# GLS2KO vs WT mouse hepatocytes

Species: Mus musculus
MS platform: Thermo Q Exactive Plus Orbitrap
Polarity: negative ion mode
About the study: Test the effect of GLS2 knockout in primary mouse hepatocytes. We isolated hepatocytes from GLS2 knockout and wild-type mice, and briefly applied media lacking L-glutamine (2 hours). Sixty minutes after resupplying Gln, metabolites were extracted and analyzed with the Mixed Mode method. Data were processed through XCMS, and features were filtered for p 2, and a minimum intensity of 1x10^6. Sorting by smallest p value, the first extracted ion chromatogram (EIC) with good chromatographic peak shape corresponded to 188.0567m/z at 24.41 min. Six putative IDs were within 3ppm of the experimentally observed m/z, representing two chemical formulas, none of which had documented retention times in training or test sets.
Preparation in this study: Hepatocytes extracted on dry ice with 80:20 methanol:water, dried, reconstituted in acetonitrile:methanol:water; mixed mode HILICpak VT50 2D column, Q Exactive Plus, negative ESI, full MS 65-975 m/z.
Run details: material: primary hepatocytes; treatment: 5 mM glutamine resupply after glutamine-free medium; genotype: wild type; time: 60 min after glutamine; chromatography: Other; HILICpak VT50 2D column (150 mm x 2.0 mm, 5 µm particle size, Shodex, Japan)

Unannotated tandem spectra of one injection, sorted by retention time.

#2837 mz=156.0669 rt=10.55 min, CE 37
(52.1523 16)
(56.4902 22)
(59.0999 18)
(62.4068 18)
(75.3389 23)
(101.3415 17)
(122.3502 16)
(123.0296 18)
(126.6920 17)
(156.0674 100)

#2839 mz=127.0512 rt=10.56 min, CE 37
(126.9053 100)

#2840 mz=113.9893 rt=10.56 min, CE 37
(69.7252 87)
(72.4291 100)
(75.1871 83)
(112.0968 98)

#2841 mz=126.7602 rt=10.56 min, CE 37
(126.9053 100)

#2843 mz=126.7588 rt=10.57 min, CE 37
(126.9054 100)

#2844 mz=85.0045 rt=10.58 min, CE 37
(53.6182 9)
(71.9104 43)
(76.5769 9)
(85.0046 100)

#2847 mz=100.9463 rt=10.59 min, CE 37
(84.9514 4)
(100.9464 100)

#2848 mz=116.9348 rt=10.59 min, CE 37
(73.0297 40)
(91.5675 3)
(116.9349 100)

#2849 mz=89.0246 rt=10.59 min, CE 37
(53.1362 26)
(68.0268 23)
(86.7187 23)
(89.0249 100)

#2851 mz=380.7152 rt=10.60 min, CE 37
(126.9053 100)
(380.7156 13)

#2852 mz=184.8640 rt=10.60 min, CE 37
(64.9319 2)
(82.9278 2)
(96.0114 2)
(126.9054 100)
(184.8639 34)

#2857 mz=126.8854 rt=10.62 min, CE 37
(126.9053 100)

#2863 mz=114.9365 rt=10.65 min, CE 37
(61.7176 2)
(72.4153 3)
(85.8851 2)
(114.9366 100)

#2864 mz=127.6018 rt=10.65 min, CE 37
(51.0425 86)
(68.1547 79)
(72.4418 100)
(73.7894 88)
(120.7931 81)

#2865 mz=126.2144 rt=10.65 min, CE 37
(72.7523 74)
(80.6951 78)
(85.5369 72)
(105.1043 85)
(126.2106 96)
(126.2182 100)

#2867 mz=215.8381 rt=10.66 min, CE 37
(73.0346 3)
(126.9054 57)
(142.1863 1)
(215.8384 100)

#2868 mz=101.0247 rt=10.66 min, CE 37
(84.9515 100)

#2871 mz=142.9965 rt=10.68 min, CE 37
(72.4281 23)
(75.0091 100)

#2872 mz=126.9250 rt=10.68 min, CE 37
(126.9053 100)
(127.0496 1)

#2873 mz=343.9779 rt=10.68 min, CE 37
(50.3558 19)
(66.4792 17)
(73.6077 16)
(81.6281 17)
(85.3450 15)
(98.9494 100)
(106.1629 17)
(135.8848 21)
(239.5767 16)

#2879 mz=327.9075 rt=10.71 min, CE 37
(126.9054 100)

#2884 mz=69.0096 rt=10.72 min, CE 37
(51.9330 18)
(69.0096 100)

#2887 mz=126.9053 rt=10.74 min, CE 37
(71.0599 1)
(126.9054 100)

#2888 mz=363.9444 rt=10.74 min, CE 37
(126.9055 100)
(141.9907 2)
(186.1449 3)
(214.0496 3)
(215.0656 3)
(294.2582 2)

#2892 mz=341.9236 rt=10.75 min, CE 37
(68.9363 3)
(70.6315 4)
(72.0470 10)
(126.9053 100)
(175.3051 4)

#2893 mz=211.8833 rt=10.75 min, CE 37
(67.0529 3)
(126.9054 100)
(198.8992 3)
(211.8835 5)

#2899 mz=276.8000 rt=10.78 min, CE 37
(126.9054 100)
(276.8001 74)

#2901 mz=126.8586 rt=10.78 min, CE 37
(126.9054 100)
(127.0516 1)

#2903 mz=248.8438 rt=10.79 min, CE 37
(98.9492 100)
(112.9859 5)
(126.9053 11)
(248.8439 19)

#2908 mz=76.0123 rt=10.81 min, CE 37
(72.4271 28)
(76.0123 100)

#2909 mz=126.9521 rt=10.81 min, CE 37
(126.9054 100)
(127.0516 1)

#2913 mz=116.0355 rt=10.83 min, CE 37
(91.1180 99)
(116.0353 100)

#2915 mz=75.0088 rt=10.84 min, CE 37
(72.9932 7)
(75.0089 100)

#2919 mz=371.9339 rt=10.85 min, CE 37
(126.9054 100)

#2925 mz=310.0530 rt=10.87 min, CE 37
(102.0561 61)
(112.9860 29)
(126.9058 100)
(131.0822 37)
(170.0437 59)
(174.0773 48)

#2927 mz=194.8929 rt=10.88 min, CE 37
(75.0089 5)
(126.9054 100)
(129.0199 2)
(194.8929 4)

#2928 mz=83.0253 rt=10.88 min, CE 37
(71.3630 20)
(77.5858 4)
(83.0252 100)

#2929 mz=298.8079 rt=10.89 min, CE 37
(126.9054 100)
(154.1977 21)
(200.1371 21)
(206.1778 23)
(211.8757 22)
(219.1942 22)

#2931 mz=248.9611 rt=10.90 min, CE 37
(98.9493 100)
(112.9859 6)
(126.9054 11)

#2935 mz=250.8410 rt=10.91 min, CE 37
(100.9463 100)
(126.9054 10)
(250.8412 18)

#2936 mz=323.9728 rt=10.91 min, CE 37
(60.3132 3)
(60.6119 3)
(71.3973 6)
(71.4010 10)
(73.6815 3)
(99.0972 3)
(126.9053 100)
(254.1331 3)

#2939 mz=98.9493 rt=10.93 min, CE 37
(82.9544 5)
(98.9493 100)

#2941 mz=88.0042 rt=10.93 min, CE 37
(52.4542 100)
(55.0745 80)
(66.8751 91)

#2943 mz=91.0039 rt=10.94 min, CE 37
(60.3075 71)
(68.6018 75)
(72.9781 100)
(75.7873 70)

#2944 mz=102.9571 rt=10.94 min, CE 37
(52.4940 2)
(54.5395 2)
(59.0138 100)
(77.5247 2)
(91.5378 2)

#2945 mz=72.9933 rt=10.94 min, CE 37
(59.2268 67)
(72.9932 100)

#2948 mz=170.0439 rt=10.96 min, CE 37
(51.9226 5)
(52.5738 5)
(56.5942 5)
(71.2565 12)
(71.2605 15)
(83.7415 5)
(84.3026 5)
(90.6233 6)
(98.7607 6)
(102.0563 100)
(137.1805 6)
(149.4987 5)
(151.6140 5)

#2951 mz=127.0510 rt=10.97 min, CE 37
(126.9053 100)

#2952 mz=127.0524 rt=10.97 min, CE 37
(126.9052 100)

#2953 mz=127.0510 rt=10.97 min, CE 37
(126.9054 100)

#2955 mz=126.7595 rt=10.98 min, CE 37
(126.9054 100)

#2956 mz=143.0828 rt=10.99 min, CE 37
(71.6214 10)
(72.3553 17)
(75.0088 100)
(75.7500 12)
(84.5183 9)
(94.8371 9)

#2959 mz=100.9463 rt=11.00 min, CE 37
(84.9514 4)
(100.9463 100)

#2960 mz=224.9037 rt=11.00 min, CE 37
(126.9052 100)

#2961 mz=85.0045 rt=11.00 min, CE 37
(63.0910 11)
(72.6145 10)
(85.0046 100)

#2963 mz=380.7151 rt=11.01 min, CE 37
(126.9053 100)
(380.7158 13)

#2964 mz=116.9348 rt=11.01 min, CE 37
(73.0296 40)
(83.8996 4)
(95.0366 4)
(116.9349 100)

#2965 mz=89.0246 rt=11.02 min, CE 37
(60.9143 35)
(69.5215 38)
(72.6702 36)
(89.0245 100)

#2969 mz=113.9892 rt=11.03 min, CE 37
(52.9000 100)
(77.6448 100)

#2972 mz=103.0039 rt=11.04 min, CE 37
(50.5804 4)
(59.0138 100)
(68.4701 3)
(72.8527 5)

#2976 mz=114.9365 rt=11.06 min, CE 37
(53.6230 2)
(71.7302 9)
(104.8998 2)
(114.9366 100)

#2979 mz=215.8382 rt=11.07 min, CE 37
(66.8155 1)
(72.5378 2)
(72.5413 1)
(72.5639 2)
(126.9054 45)
(215.8383 100)

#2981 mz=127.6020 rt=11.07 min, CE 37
(51.5963 73)
(57.7221 100)
(59.6755 90)
(75.8541 98)
(76.8649 88)
(84.4179 81)
(113.7604 84)

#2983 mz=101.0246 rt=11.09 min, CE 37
(84.9513 100)

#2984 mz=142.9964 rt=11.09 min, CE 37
(59.4960 7)
(72.4282 13)
(75.0089 100)
(83.6919 9)
(84.7032 7)
(110.8430 7)

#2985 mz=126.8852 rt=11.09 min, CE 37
(126.9053 100)
(127.0492 1)

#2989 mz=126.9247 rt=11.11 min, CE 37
(126.9053 100)
(127.0478 1)

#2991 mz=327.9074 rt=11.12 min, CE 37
(126.9054 100)

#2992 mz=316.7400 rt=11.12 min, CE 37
(51.0173 1)
(53.9010 1)
(112.9860 13)
(126.9053 22)
(266.7620 2)
(316.7403 100)

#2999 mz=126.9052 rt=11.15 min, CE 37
(126.9054 100)

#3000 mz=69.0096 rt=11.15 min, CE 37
(68.9961 33)
(69.0094 100)

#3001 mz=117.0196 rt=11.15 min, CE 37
(51.9191 9)
(73.0297 100)
(117.0206 14)

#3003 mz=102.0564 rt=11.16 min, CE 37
(54.4991 47)
(55.6584 47)
(72.4396 100)
(75.4983 46)
(78.5039 52)
(102.0562 83)

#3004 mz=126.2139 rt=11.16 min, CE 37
(52.1447 34)
(72.1682 54)
(72.1717 67)
(73.2711 43)
(76.2126 39)
(95.1101 38)
(126.2135 100)

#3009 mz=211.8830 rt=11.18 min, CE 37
(52.6980 3)
(68.3691 3)
(80.9171 3)
(126.9053 100)
(145.7845 3)
(201.4618 3)
(211.8836 17)

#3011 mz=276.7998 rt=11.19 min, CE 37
(126.9053 100)
(276.7999 79)

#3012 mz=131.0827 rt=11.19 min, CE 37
(71.0720 48)
(87.0452 8)
(131.0829 100)

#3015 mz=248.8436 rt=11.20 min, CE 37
(98.9493 100)
(112.9860 5)
(126.9052 11)
(248.8439 16)

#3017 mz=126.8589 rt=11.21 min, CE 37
(126.9052 100)
(127.0515 1)

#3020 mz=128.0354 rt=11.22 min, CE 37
(67.6860 9)
(71.0865 67)
(97.3891 16)
(103.4586 9)
(128.0357 100)

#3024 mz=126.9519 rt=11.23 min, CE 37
(126.9052 100)
(127.0492 1)

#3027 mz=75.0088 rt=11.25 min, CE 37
(72.9933 7)
(75.0089 100)

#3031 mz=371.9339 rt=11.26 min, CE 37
(126.9054 100)

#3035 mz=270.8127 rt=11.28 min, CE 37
(72.3011 3)
(126.9055 100)

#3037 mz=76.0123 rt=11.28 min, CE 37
(76.0122 100)

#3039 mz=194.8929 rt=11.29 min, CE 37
(75.0090 6)
(126.9054 100)
(129.0197 3)
(194.8933 3)

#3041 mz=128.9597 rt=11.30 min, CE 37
(55.1211 79)
(58.0576 85)
(58.6770 100)
(62.1596 83)
(73.1876 99)
(78.9930 87)
(94.8136 83)

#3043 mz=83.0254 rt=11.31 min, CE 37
(71.6990 16)
(71.7553 4)
(83.0253 100)

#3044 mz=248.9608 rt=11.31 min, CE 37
(98.9492 100)
(112.9857 5)
(126.9052 11)

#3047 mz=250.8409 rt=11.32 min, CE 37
(71.9830 3)
(100.9463 100)
(126.9055 13)
(250.8412 17)

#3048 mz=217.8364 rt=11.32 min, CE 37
(96.1142 4)
(126.9053 53)
(196.7852 4)
(217.8364 100)
